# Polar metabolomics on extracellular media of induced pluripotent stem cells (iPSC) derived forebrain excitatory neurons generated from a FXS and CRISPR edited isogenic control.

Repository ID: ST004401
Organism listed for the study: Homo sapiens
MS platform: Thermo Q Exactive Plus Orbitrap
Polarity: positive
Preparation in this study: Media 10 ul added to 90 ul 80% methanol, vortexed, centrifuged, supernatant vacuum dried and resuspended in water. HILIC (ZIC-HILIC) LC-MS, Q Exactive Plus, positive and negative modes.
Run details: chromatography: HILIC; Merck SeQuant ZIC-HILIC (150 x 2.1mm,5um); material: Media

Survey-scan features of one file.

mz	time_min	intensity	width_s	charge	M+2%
269.128	6.20	5.8e4	14	-	-
105.103	6.20	5.1e4	10	-	-
183.113	6.20	5.0e4	16	-	-
115.087	6.22	5.3e5	17	-	-
200.128	6.22	4.6e5	14	1	-
183.092	6.22	3.8e5	23	-	-
113.071	6.22	3.2e5	42	-	-
235.075	6.22	2.2e5	29	-	-
140.082	6.22	2.0e5	36	-	-
153.102	6.22	1.9e5	36	-	-
223.075	6.22	1.7e5	40	-	-
136.087	6.22	1.5e5	26	-	-
85.077	6.22	1.4e5	30	-	-
114.066	6.22	1.3e5	30	-	-
184.072	6.22	1.3e5	13	-	-
195.088	6.22	1.1e5	27	-	-
125.038	6.22	9.5e4	26	-	-
87.056	6.22	9.5e4	26	-	-
157.989	6.22	9.4e4	22	-	-
158.986	6.22	8.2e4	27	-	-
208.133	6.22	8.2e4	25	-	-
284.197	6.22	7.4e4	16	-	-
245.057	6.22	6.3e4	19	-	-
192.102	6.22	6.3e4	27	-	-
167.154	6.22	5.9e4	17	-	-
111.044	6.22	5.7e4	12	-	-
258.065	6.22	5.6e4	7	-	-
232.129	6.22	5.1e4	7	-	-
149.023	6.25	2.9e5	42	-	-
145.097	6.25	2.3e5	42	-	-
324.103	6.25	2.2e5	14	-	-
110.060	6.25	1.7e5	22	-	-
101.108	6.25	1.7e5	49	-	-
112.051	6.25	1.6e5	20	-	-
133.076	6.25	1.5e5	27	-	-
182.118	6.25	1.3e5	19	-	-
215.081	6.25	1.1e5	25	-	-
151.087	6.25	8.6e4	32	-	-
428.149	6.25	8.2e4	27	-	-
172.097	6.25	7.2e4	27	-	-
